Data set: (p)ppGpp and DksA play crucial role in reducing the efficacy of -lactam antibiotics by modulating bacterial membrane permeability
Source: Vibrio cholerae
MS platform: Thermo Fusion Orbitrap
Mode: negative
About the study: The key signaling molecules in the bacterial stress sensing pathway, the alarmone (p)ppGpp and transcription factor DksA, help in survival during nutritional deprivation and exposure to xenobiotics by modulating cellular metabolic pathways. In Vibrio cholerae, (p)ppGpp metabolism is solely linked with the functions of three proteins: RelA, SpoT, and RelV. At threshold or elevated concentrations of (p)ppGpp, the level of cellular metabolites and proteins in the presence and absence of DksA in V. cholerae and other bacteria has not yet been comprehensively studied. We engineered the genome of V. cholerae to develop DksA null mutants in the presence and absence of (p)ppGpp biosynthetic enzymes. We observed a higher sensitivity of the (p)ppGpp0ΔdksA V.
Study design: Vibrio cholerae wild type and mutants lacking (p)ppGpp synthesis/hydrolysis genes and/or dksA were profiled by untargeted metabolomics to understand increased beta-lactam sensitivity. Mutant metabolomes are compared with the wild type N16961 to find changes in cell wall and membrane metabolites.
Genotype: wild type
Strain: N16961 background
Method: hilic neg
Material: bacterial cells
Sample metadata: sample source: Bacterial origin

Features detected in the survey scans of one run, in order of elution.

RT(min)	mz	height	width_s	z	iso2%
0.14	305.082	1.7e4	7	-	-
0.14	220.853	1.6e4	43	-	-
0.14	160.844	1.0e4	25	-	-
0.14	161.842	7.3e3	27	-	-
0.17	244.890	4.9e3	14	-	-
0.20	213.056	1.8e4	9	-	-
0.20	222.850	1.1e4	44	-	-
0.20	218.960	9.0e3	25	-	-
0.20	184.886	7.4e3	41	-	-
0.20	394.860	4.9e3	46	-	-
0.23	298.911	5.5e3	14	-	-
0.23	548.709	5.3e3	39	-	-
0.26	676.404	5.1e3	43	-	-
0.26	558.618	4.9e3	21	-	-
0.29	158.847	1.1e4	39	-	-
0.29	773.299	5.7e3	14	-	-
0.29	85.029	5.1e3	37	-	-
0.29	724.455	5.1e3	11	-	-
0.35	270.880	5.8e3	28	-	-
0.35	374.985	5.0e3	32	-	-
0.38	670.415	5.3e3	37	-	-
0.38	522.667	5.2e3	25	-	-
0.38	370.815	4.7e3	32	-	-
0.38	142.051	4.6e3	39	-	-
0.41	620.443	5.5e3	23	-	-
0.41	266.835	4.7e3	14	-	-
0.44	166.836	6.6e3	19	-	-
0.44	348.805	6.0e3	14	-	-
0.44	145.087	4.7e3	25	-	-
0.47	344.931	5.2e3	30	-	-
0.47	258.859	5.1e3	19	-	-
0.47	346.807	4.9e3	12	-	-
0.47	504.607	4.9e3	43	-	-
0.47	588.568	4.7e3	32	-	-
0.47	85.999	4.7e3	21	-	-
0.49	982.118	5.5e3	23	-	-
0.49	840.244	5.0e3	18	-	-
0.49	194.082	4.6e3	21	-	-
0.52	174.955	4.9e3	14	-	-
0.55	144.045	5.7e3	46	-	-
0.55	93.009	4.8e3	32	-	-
0.55	520.555	4.7e3	12	-	-
0.58	212.075	5.9e3	48	-	-
0.58	361.714	5.5e3	32	-	-
0.58	443.200	5.4e3	41	-	-
0.58	218.986	5.1e3	41	-	-
0.58	692.407	5.0e3	25	-	-
0.58	336.781	5.0e3	25	-	-
0.58	522.549	5.0e3	21	-	-
0.58	763.315	4.8e3	16	-	-
0.61	102.957	4.2e4	23	-	-
0.61	776.293	5.6e3	21	-	-
0.61	378.797	4.7e3	32	-	-
0.64	169.877	8.5e3	32	-	-
0.64	724.454	4.9e3	16	-	-
0.64	72.009	4.6e3	11	-	-
0.64	608.626	4.5e3	14	-	-
0.67	974.132	6.3e3	16	-	-
0.67	302.746	5.5e3	39	-	-
0.67	207.139	5.1e3	23	-	-
0.67	102.064	4.9e3	37	-	-
0.67	346.721	4.8e3	34	-	-
0.67	110.036	4.7e3	16	-	-
0.67	262.848	4.7e3	25	-	-
0.70	459.043	5.7e3	12	-	-
0.70	532.696	5.5e3	16	-	-
0.70	968.141	5.2e3	18	-	-
0.70	167.071	5.1e3	19	-	-
0.70	524.544	5.0e3	35	-	-
0.76	164.839	1.3e4	16	-	-
0.76	136.863	8.8e3	16	-	-
0.76	213.880	5.7e3	12	-	-
0.76	328.749	5.0e3	16	-	-
0.79	115.921	1.2e4	12	-	-
0.79	160.844	5.6e3	18	-	-
0.82	117.929	1.3e4	14	-	-
0.82	298.101	1.1e4	7	-	-
0.82	118.918	6.6e3	14	-	-
0.82	108.021	6.1e3	14	-	-
0.82	114.934	5.5e3	18	-	-
0.85	471.388	4.7e4	5	-	-
0.85	682.055	2.6e4	7	-	-
0.85	257.819	2.3e4	5	-	-
0.85	465.341	2.0e4	7	-	-
0.88	489.278	2.1e4	5	-	-
0.88	433.215	1.7e4	7	-	-
0.91	279.164	4.5e4	7	-	-
0.91	685.482	4.4e4	7	-	-
0.91	469.284	3.4e4	5	-	-
0.91	367.231	3.3e4	7	-	-
0.91	153.868	3.1e4	7	-	-
0.91	756.519	2.1e4	7	-	-
0.91	657.450	1.7e4	11	-	-
0.94	404.219	3.3e4	7	-	-
0.94	689.477	3.2e4	7	-	-
0.94	730.503	2.7e4	7	-	-
0.94	279.127	1.6e4	7	-	-
0.97	339.254	4.2e4	7	-	-
0.97	743.488	2.9e4	7	-	-
0.97	819.413	2.2e4	7	-	-
0.97	787.550	1.5e4	7	-	-
0.97	355.285	1.4e4	9	-	-
0.97	206.051	1.4e4	7	-	-
1.00	705.472	4.5e4	7	-	-
1.00	248.080	4.1e4	7	-	-
1.00	689.440	4.0e4	7	-	-
1.00	761.498	2.4e4	7	-	-
1.00	625.505	2.4e4	11	-	-
1.00	843.480	2.1e4	11	-	-
1.00	801.492	8.0e3	11	-	-
1.03	152.996	3.2e4	11	-	-
1.03	671.447	2.6e4	7	-	-
1.03	655.552	1.4e4	7	-	-
1.06	643.434	4.4e4	9	-	-
1.06	383.353	2.8e4	11	-	-
1.06	388.225	2.8e4	7	-	-
1.06	327.254	2.7e4	14	-	-
1.06	793.420	2.5e4	9	-	-
1.06	195.139	2.4e4	9	-	-
1.06	299.026	2.3e4	9	-	-
1.06	627.521	2.3e4	7	-	-
1.06	355.322	2.1e4	7	-	-
1.06	325.275	1.7e4	9	-	-
1.06	369.301	1.6e4	7	-	-
1.09	358.213	4.6e4	7	-	-
1.09	280.062	4.5e4	7	-	-
1.09	253.181	3.9e4	12	-	-
1.09	795.503	3.0e4	7	-	-
1.09	467.244	2.8e4	7	-	-
1.12	287.223	3.9e4	7	-	-
1.12	166.051	3.2e4	14	-	-
1.12	374.160	3.1e4	7	-	-
1.12	224.028	3.1e4	11	-	-
1.12	777.596	2.8e4	14	-	-
1.12	132.900	2.4e4	14	-	-
1.12	225.025	2.2e4	11	-	-
1.12	565.221	2.2e4	5	-	-
1.14	163.040	3.7e4	7	-	-
1.14	589.266	2.8e4	7	-	-
1.14	311.223	2.8e4	11	-	-
1.14	311.187	1.5e4	14	-	-
1.14	644.438	9.4e3	12	-	-
1.17	197.808	4.0e4	12	-	-
1.17	169.087	3.8e4	9	-	-
1.17	531.260	3.6e4	7	-	-
1.17	313.239	3.4e4	12	-	-
1.17	169.123	3.2e4	7	-	-
1.17	126.017	2.8e4	9	-	-
1.17	167.037	2.6e4	14	-	-
1.17	415.234	1.3e4	9	-	-
1.17	198.041	1.3e4	10	-	-
1.17	341.197	9.6e3	9	-	-
1.17	255.160	8.7e3	7	-	-
1.20	445.187	4.6e4	7	-	-
1.20	646.454	4.2e4	14	-	-
1.20	155.071	3.9e4	9	-	-
1.20	155.866	3.7e4	9	-	-
1.20	122.033	3.4e4	5	-	-
1.20	156.963	3.3e4	5	-	-
1.20	135.921	3.2e4	7	-	-
1.20	195.811	3.1e4	11	-	-
1.20	814.524	3.0e4	7	-	-
1.20	136.040	2.7e4	9	-	-
1.20	693.981	2.4e4	12	-	-
1.20	315.254	2.3e4	14	-	-
1.20	359.208	2.0e4	7	-	-
1.20	315.145	2.0e4	10	-	-
1.20	199.805	1.8e4	11	-	-
1.20	177.092	1.8e4	16	-	-
1.20	545.240	1.7e4	7	-	-
1.20	373.187	1.6e4	9	-	-
1.20	345.192	1.4e4	10	-	-
1.20	401.218	1.4e4	7	-	-
1.20	150.002	1.3e4	7	-	-
1.20	387.203	1.3e4	10	-	-
1.20	299.187	1.1e4	9	-	-
1.20	357.192	1.1e4	12	-	-
1.20	213.113	9.5e3	10	-	-
1.20	141.056	7.5e3	26	-	-
1.20	167.071	7.3e3	14	-	-
1.23	127.001	4.5e4	16	-	-
1.23	505.208	4.3e4	7	-	-
1.23	146.025	4.3e4	7	-	-
1.23	128.959	4.3e4	16	-	-
1.23	199.134	3.8e4	9	-	-
1.23	317.161	3.5e4	9	-	-
1.23	113.061	3.1e4	9	-	-
1.23	108.902	2.9e4	14	-	-
1.23	99.045	2.8e4	9	-	-
1.23	395.281	2.7e4	12	-	-
1.23	713.494	2.5e4	14	-	-
1.23	141.092	2.5e4	7	-	-
1.23	110.899	2.2e4	9	-	-
1.23	285.207	2.1e4	7	-	-
1.23	289.166	2.0e4	7	-	-
1.23	241.145	2.0e4	10	-	-
1.23	132.946	2.0e4	16	-	-
1.23	680.471	2.0e4	7	2	-
1.23	363.203	2.0e4	7	-	-
1.23	129.019	2.0e4	7	-	-
1.23	257.140	1.9e4	10	-	-
1.23	331.176	1.9e4	10	-	-
1.23	347.208	1.8e4	7	-	-
1.23	329.161	1.7e4	7	-	-
1.23	201.113	1.6e4	7	-	-
1.23	315.182	1.5e4	10	-	-
1.23	199.098	1.5e4	14	-	-
1.23	359.171	1.4e4	10	-	-
1.23	303.182	1.4e4	7	-	-
1.23	139.076	1.4e4	10	-	-
1.23	144.973	1.3e4	18	-	-
1.23	271.119	1.2e4	5	-	-
1.23	389.218	1.2e4	7	-	-
1.23	287.150	1.2e4	5	-	-
1.23	299.150	1.2e4	7	-	-
1.23	343.176	1.1e4	10	-	-
1.23	285.171	1.0e4	9	-	-
1.23	431.229	9.9e3	12	-	-
1.23	417.213	9.6e3	10	-	-
1.23	255.124	9.4e3	9	-	-
1.23	273.171	9.0e3	7	-	-
1.23	259.119	9.0e3	10	-	-
1.23	153.092	8.5e3	9	-	-
1.23	329.197	8.3e3	10	-	-
1.26	812.487	4.0e4	9	-	-
1.26	185.118	3.3e4	7	-	-
1.26	177.056	3.1e4	14	-	-
1.26	99.009	3.0e4	10	-	-
1.26	772.514	2.9e4	7	-	-
1.26	317.197	2.6e4	7	-	-
1.26	259.155	2.3e4	7	-	-
1.26	173.118	2.2e4	12	-	-
1.26	747.501	2.1e4	9	-	-
1.26	369.192	2.1e4	7	-	-
1.26	243.124	1.7e4	10	-	-
1.26	327.218	1.6e4	10	-	-
1.26	197.118	1.5e4	9	-	-
1.26	159.066	1.5e4	9	-	-
1.26	227.129	1.4e4	26	-	-
1.26	297.171	1.3e4	10	-	-
1.26	201.077	1.3e4	10	-	-
1.26	343.213	1.0e4	12	-	-
1.26	273.135	1.0e4	12	-	-
1.26	275.150	8.6e3	10	-	-
1.26	244.982	8.6e3	33	-	-
1.29	756.556	2.6e4	7	-	-
1.29	784.453	1.0e4	16	-	-
1.29	125.061	7.9e3	10	-	-
1.32	145.087	4.3e4	7	-	-
1.32	692.516	4.3e4	35	1	-
1.32	730.503	4.1e4	7	1	-
1.32	165.056	4.1e4	10	-	-
1.32	242.176	4.1e4	5	-	-
1.32	678.473	3.8e4	7	1	-
1.32	730.541	3.6e4	9	1	-
1.32	329.233	3.3e4	7	-	-
1.32	676.457	3.2e4	7	-	-
1.32	159.030	2.9e4	5	-	-
1.32	676.493	2.9e4	28	1	-
1.32	702.472	2.8e4	7	1	-
1.32	632.430	2.0e4	7	-	-
1.32	732.521	1.9e4	7	-	-
1.32	648.462	1.6e4	9	-	-
1.32	172.040	1.1e4	7	-	-
1.32	683.724	6.6e3	9	-	-
1.35	313.120	4.5e4	5	-	-
1.35	83.050	3.6e4	11	-	-
1.35	485.396	3.2e4	7	-	-
1.35	172.007	3.0e4	5	-	-
1.35	126.002	2.9e4	5	-	-
1.35	858.551	2.4e4	7	1	-
1.35	243.160	2.3e4	5	-	-
1.35	621.521	2.2e4	9	1	-
1.35	171.030	2.0e4	5	-	-
1.35	297.135	2.0e4	7	-	-
1.35	342.240	1.8e4	7	-	-
1.35	161.082	1.6e4	16	-	-
1.35	659.514	1.6e4	9	-	-
1.35	195.041	1.4e4	7	-	-
1.35	313.129	1.4e4	16	-	-
1.35	675.570	1.1e4	11	-	-
1.35	171.066	9.8e3	25	-	-
1.35	215.093	8.4e3	19	-	-
1.35	187.061	8.1e3	16	-	-
1.35	343.140	8.1e3	9	-	-
1.35	648.541	6.0e3	7	-	-
1.35	116.080	5.8e3	28	-	-
1.38	245.060	3.7e4	7	-	-
1.38	488.255	2.6e4	7	-	-
1.38	261.135	2.1e4	10	-	-
1.38	199.072	1.9e4	7	-	-
1.38	685.529	1.9e4	9	-	-
1.38	550.256	1.6e4	7	-	-
1.38	411.323	9.3e3	9	-	-
1.38	173.082	8.2e3	18	-	-
1.38	74.025	8.1e3	25	-	-
1.38	229.145	7.5e3	7	-	-
1.41	772.454	3.4e4	14	1	-
1.41	614.274	3.2e4	11	2	-
1.41	172.098	2.9e4	12	-	-
1.41	649.714	2.9e4	11	2	-
1.41	201.026	2.5e4	18	-	-
1.41	224.166	2.5e4	9	-	-
1.41	575.287	2.5e4	9	-	-
1.41	627.281	1.9e4	7	-	-
1.41	770.496	1.8e4	12	1	-
1.41	600.390	1.3e4	9	-	-
1.41	314.209	1.3e4	7	-	-
1.41	218.960	8.3e3	14	-	-
1.41	281.037	7.9e3	7	-	-
1.41	227.005	7.7e3	21	-	-
1.41	613.265	7.2e3	7	-	-
1.41	788.483	5.6e3	16	-	-
1.41	815.505	5.5e3	14	-	-
1.41	123.056	5.2e3	19	-	-
1.44	155.866	4.6e4	19	-	-
1.44	101.024	3.2e4	23	-	-
1.44	202.987	2.6e4	16	-	-
1.44	487.306	2.3e4	12	-	-
1.44	374.222	2.0e4	16	-	-
1.44	234.976	1.9e4	21	-	-
1.44	158.082	1.8e4	18	-	-
1.44	398.266	1.6e4	9	-	-
1.44	384.251	1.4e4	11	-	-
1.44	328.224	1.3e4	9	-	-
1.44	188.093	1.2e4	12	-	-
1.44	342.088	1.1e4	11	-	-
1.44	130.087	9.3e3	30	-	-
1.44	154.869	8.6e3	18	-	-
1.44	666.060	8.1e3	19	-	-
1.44	225.161	7.5e3	7	-	-
1.44	717.471	7.0e3	19	-	-
1.44	406.949	6.8e3	21	-	-
1.44	185.009	6.3e3	7	-	-
1.44	254.968	6.3e3	12	-	-
1.44	364.201	6.0e3	7	-	-
1.44	187.010	5.8e3	9	-	-
1.44	800.485	5.6e3	12	-	-
1.44	116.035	5.2e3	14	-	-
1.47	271.167	4.3e4	12	1	-
1.47	179.038	2.0e4	19	-	-
1.47	462.261	1.8e4	12	-	-
1.47	761.457	1.8e4	18	-	-
1.47	356.104	1.8e4	14	-	-
1.47	231.950	1.3e4	9	-	-
1.47	296.082	9.7e3	12	-	-
1.47	85.029	9.1e3	32	-	-
1.47	376.219	8.8e3	11	-	-
1.47	124.040	7.3e3	14	-	-
1.47	96.009	6.7e3	30	-	-
1.47	139.975	6.6e3	14	-	-
1.47	713.996	6.5e3	21	-	-
1.47	169.877	6.4e3	14	-	-
1.47	248.973	6.1e3	23	-	-
1.47	129.936	6.0e3	11	-	-
1.47	201.041	5.9e3	12	-	-
1.47	231.088	5.0e3	12	-	-
1.47	170.970	5.0e3	7	-	-
1.47	300.145	4.7e3	7	-	-
1.50	134.047	4.2e4	23	-	-
1.50	700.989	3.8e4	18	-	-
1.50	261.138	2.2e4	12	-	-
1.50	176.039	1.8e4	12	-	-
1.50	109.041	1.4e4	30	-	-
1.50	143.915	1.1e4	12	-	-
1.50	131.035	1.1e4	16	-	-
1.50	236.971	9.6e3	14	-	-
1.50	263.135	8.8e3	11	-	-
1.50	71.050	8.1e3	9	-	-
1.50	685.966	7.7e3	19	-	-
1.50	248.174	7.4e3	19	-	-
1.50	164.072	7.0e3	18	-	-
1.50	167.877	6.6e3	18	-	-
1.50	121.040	6.3e3	21	-	-
1.50	404.095	6.1e3	11	-	-
1.50	173.926	5.8e3	11	-	-
1.50	215.015	5.5e3	7	-	-
1.53	112.985	3.0e4	14	-	-
1.53	137.024	2.8e4	14	-	-
1.53	699.479	2.4e4	21	-	-
1.53	229.989	2.0e4	11	-	-
1.53	119.017	1.9e4	16	-	-
1.53	91.004	1.7e4	19	-	-
1.53	133.050	1.1e4	11	-	-
1.53	391.021	9.9e3	37	-	-
1.53	135.902	8.6e3	12	-	-
1.53	160.941	8.2e3	9	-	-
1.53	116.072	7.1e3	23	-	-
1.53	119.907	5.9e3	11	-	-
1.53	88.040	5.8e3	18	-	-
1.53	227.104	5.5e3	7	-	-
1.53	111.045	5.5e3	9	-	-
1.53	693.981	5.1e3	9	-	-
1.55	118.931	3.9e4	12	-	-
1.55	87.045	2.3e4	25	-	-
1.55	125.035	1.7e4	14	-	-
1.55	746.437	1.4e4	16	1	-
1.55	120.928	1.2e4	14	-	-
1.55	113.024	1.1e4	34	-	-
1.55	130.957	1.0e4	23	-	-
